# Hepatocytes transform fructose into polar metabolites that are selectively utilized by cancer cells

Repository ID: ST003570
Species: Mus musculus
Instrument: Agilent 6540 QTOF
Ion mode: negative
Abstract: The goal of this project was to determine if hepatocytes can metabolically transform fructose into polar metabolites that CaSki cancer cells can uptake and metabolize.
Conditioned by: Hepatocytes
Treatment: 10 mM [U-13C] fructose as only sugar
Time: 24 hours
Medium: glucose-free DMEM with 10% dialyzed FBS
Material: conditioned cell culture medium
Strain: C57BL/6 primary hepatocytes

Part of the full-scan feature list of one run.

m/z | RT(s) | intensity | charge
290.992 | 741 | 1.1e3 | -
86.976 | 741 | 8.8e2 | -
111.009 | 743 | 1.8e3 | -
902.770 | 743 | 7.0e2 | -
150.997 | 744 | 8.6e2 | -
166.980 | 744 | 7.8e2 | -
128.036 | 744 | 6.8e2 | -
724.836 | 745 | 1.8e3 | -
230.989 | 746 | 1.1e3 | -
60.997 | 746 | 8.1e2 | -
351.929 | 747 | 1.6e3 | -
386.039 | 747 | 1.1e3 | -
348.872 | 747 | 1.0e3 | -
351.319 | 747 | 9.1e2 | -
528.894 | 748 | 1.1e3 | -
58.030 | 748 | 7.8e2 | -
140.983 | 749 | 1.4e3 | -
564.934 | 749 | 8.5e2 | -
374.975 | 749 | 7.4e2 | -
280.985 | 750 | 1.1e3 | -
252.937 | 751 | 1.2e3 | -
105.941 | 751 | 1.0e3 | -
205.039 | 752 | 7.3e2 | -
351.314 | 752 | 7.3e2 | -
438.970 | 753 | 1.2e3 | -
214.944 | 754 | 9.7e2 | -
292.952 | 754 | 9.2e2 | -
514.944 | 754 | 8.4e2 | -
936.874 | 754 | 7.9e2 | -
305.880 | 756 | 1.1e3 | 1
290.995 | 756 | 8.1e2 | -
683.274 | 757 | 2.2e3 | -
117.017 | 757 | 2.0e3 | -
305.876 | 757 | 1.3e3 | -
372.903 | 758 | 1.5e3 | -
616.763 | 758 | 1.4e3 | -
140.986 | 758 | 1.1e3 | -
166.984 | 758 | 9.3e2 | -
172.937 | 759 | 2.8e3 | -
161.011 | 759 | 1.8e3 | -
527.892 | 759 | 6.8e2 | -
123.904 | 760 | 1.3e3 | -
230.988 | 760 | 1.0e3 | -
289.992 | 760 | 7.9e2 | -
488.971 | 760 | 7.2e2 | -
494.973 | 761 | 9.8e2 | -
60.994 | 761 | 9.4e2 | -
490.969 | 762 | 1.3e3 | -
150.996 | 763 | 9.5e2 | -
528.900 | 763 | 7.4e2 | -
298.001 | 763 | 7.4e2 | -
114.940 | 764 | 8.4e2 | -
527.894 | 765 | 7.7e2 | -
196.871 | 765 | 6.9e2 | -
140.983 | 766 | 1.2e3 | -
252.940 | 767 | 9.9e2 | -
282.990 | 768 | 7.7e2 | -
388.875 | 768 | 7.0e2 | -
330.910 | 769 | 9.7e2 | -
107.937 | 769 | 8.3e2 | -
348.875 | 769 | 7.5e2 | -
147.032 | 770 | 1.2e3 | -
118.998 | 770 | 8.8e2 | -
184.993 | 770 | 6.9e2 | -
348.870 | 771 | 7.6e2 | -
171.003 | 771 | 7.2e2 | -
352.946 | 773 | 1.3e3 | -
372.974 | 773 | 7.2e2 | -
151.000 | 774 | 9.2e2 | -
149.013 | 774 | 7.6e2 | -
230.991 | 775 | 1.4e3 | -
444.975 | 775 | 1.1e3 | -
125.902 | 775 | 1.1e3 | -
98.967 | 775 | 7.7e2 | -
59.014 | 775 | 7.3e2 | -
328.909 | 776 | 1.3e3 | -
684.279 | 776 | 8.0e2 | -
112.986 | 776 | 7.5e2 | -
230.917 | 777 | 7.5e2 | -
161.011 | 778 | 8.1e2 | -
346.867 | 780 | 1.2e3 | -
388.973 | 781 | 1.4e3 | -
60.996 | 781 | 9.8e2 | -
234.932 | 782 | 1.0e3 | -
367.989 | 782 | 8.3e2 | -
144.980 | 785 | 1.9e3 | -
338.974 | 785 | 1.5e3 | -
60.994 | 786 | 1.1e3 | -
283.268 | 788 | 1.1e3 | -
150.998 | 788 | 1.1e3 | -
125.899 | 788 | 7.6e2 | -
282.989 | 789 | 8.3e2 | -
550.845 | 789 | 7.9e2 | -
86.975 | 790 | 8.4e2 | -
214.940 | 790 | 7.6e2 | -
240.997 | 791 | 7.4e2 | -
372.906 | 792 | 1.4e3 | -
158.995 | 793 | 2.1e3 | -
352.317 | 793 | 7.5e2 | -
372.975 | 793 | 7.3e2 | -
330.912 | 793 | 7.0e2 | -
210.989 | 794 | 1.0e3 | -
900.807 | 794 | 8.7e2 | -
193.023 | 795 | 2.0e3 | -
448.895 | 795 | 1.1e3 | -
160.950 | 795 | 7.8e2 | -
98.968 | 795 | 7.2e2 | -
194.991 | 796 | 1.6e3 | -
684.279 | 796 | 7.5e2 | -
151.000 | 797 | 7.2e2 | -
274.924 | 798 | 1.0e3 | -
125.901 | 798 | 9.1e2 | -
982.006 | 799 | 9.4e2 | -
726.806 | 799 | 8.7e2 | -
292.953 | 799 | 7.0e2 | -
288.902 | 799 | 6.9e2 | -
348.873 | 799 | 6.9e2 | -
149.011 | 800 | 1.5e3 | -
346.872 | 800 | 1.0e3 | -
703.638 | 800 | 9.2e2 | -
196.942 | 801 | 2.2e3 | -
346.860 | 801 | 1.0e3 | -
900.800 | 801 | 9.4e2 | -
528.885 | 801 | 9.0e2 | -
315.852 | 801 | 8.3e2 | -
936.873 | 801 | 7.0e2 | -
350.316 | 802 | 1.4e3 | -
674.681 | 802 | 7.2e2 | -
245.886 | 803 | 7.7e2 | -
444.977 | 804 | 1.2e3 | -
178.010 | 804 | 1.1e3 | -
304.980 | 804 | 7.8e2 | -
225.009 | 806 | 1.2e3 | -
225.012 | 807 | 1.4e3 | -
209.010 | 807 | 8.4e2 | -
352.312 | 807 | 7.7e2 | -
241.004 | 808 | 1.2e3 | -
115.005 | 808 | 1.2e3 | -
200.961 | 808 | 9.0e2 | -
374.881 | 808 | 7.5e2 | -
330.908 | 808 | 7.3e2 | -
105.938 | 809 | 1.5e3 | -
550.839 | 809 | 7.8e2 | -
282.993 | 809 | 7.1e2 | -
338.976 | 810 | 1.4e3 | -
352.944 | 810 | 1.3e3 | -
210.995 | 811 | 2.3e3 | -
351.814 | 811 | 1.3e3 | -
234.928 | 811 | 1.3e3 | -
209.016 | 811 | 1.2e3 | -
350.317 | 812 | 1.7e3 | -
292.950 | 812 | 7.2e2 | -
160.949 | 812 | 6.8e2 | -
150.999 | 813 | 8.1e2 | -
95.983 | 813 | 8.0e2 | -
134.020 | 813 | 6.8e2 | -
342.311 | 814 | 2.9e3 | -
403.836 | 814 | 2.4e3 | -
351.932 | 814 | 1.3e3 | -
703.635 | 815 | 1.7e3 | -
280.989 | 815 | 1.3e3 | -
166.981 | 815 | 6.8e2 | -
238.927 | 815 | 6.8e2 | -
438.970 | 816 | 1.2e3 | -
372.903 | 816 | 1.1e3 | -
579.803 | 816 | 9.3e2 | -
341.311 | 816 | 7.8e2 | -
226.003 | 818 | 8.3e2 | -
219.917 | 819 | 7.9e2 | -
160.952 | 820 | 7.7e2 | -
322.972 | 820 | 7.4e2 | -
113.938 | 821 | 1.9e3 | -
230.925 | 821 | 9.7e2 | -
320.965 | 822 | 2.3e3 | -
289.906 | 822 | 1.1e3 | -
214.939 | 822 | 8.4e2 | -
284.940 | 823 | 3.0e3 | -
212.913 | 823 | 1.7e3 | -
144.911 | 823 | 1.4e3 | -
305.969 | 823 | 1.2e3 | -
290.808 | 823 | 9.1e2 | -
224.868 | 823 | 8.4e2 | -
228.881 | 823 | 8.1e2 | -
210.912 | 824 | 2.9e3 | -
464.868 | 824 | 9.8e2 | -
143.908 | 824 | 8.9e2 | -
351.814 | 825 | 1.2e3 | 2
430.292 | 826 | 2.0e3 | -
143.904 | 827 | 7.8e2 | -
200.957 | 828 | 1.3e3 | -
726.803 | 828 | 9.4e2 | -
90.973 | 828 | 8.1e2 | -
372.905 | 829 | 1.1e3 | -
490.970 | 830 | 1.2e3 | -
226.991 | 831 | 1.4e3 | -
280.992 | 831 | 1.2e3 | -
95.981 | 831 | 8.9e2 | -
118.998 | 831 | 8.4e2 | -
140.984 | 832 | 1.3e3 | -
448.895 | 832 | 9.1e2 | -
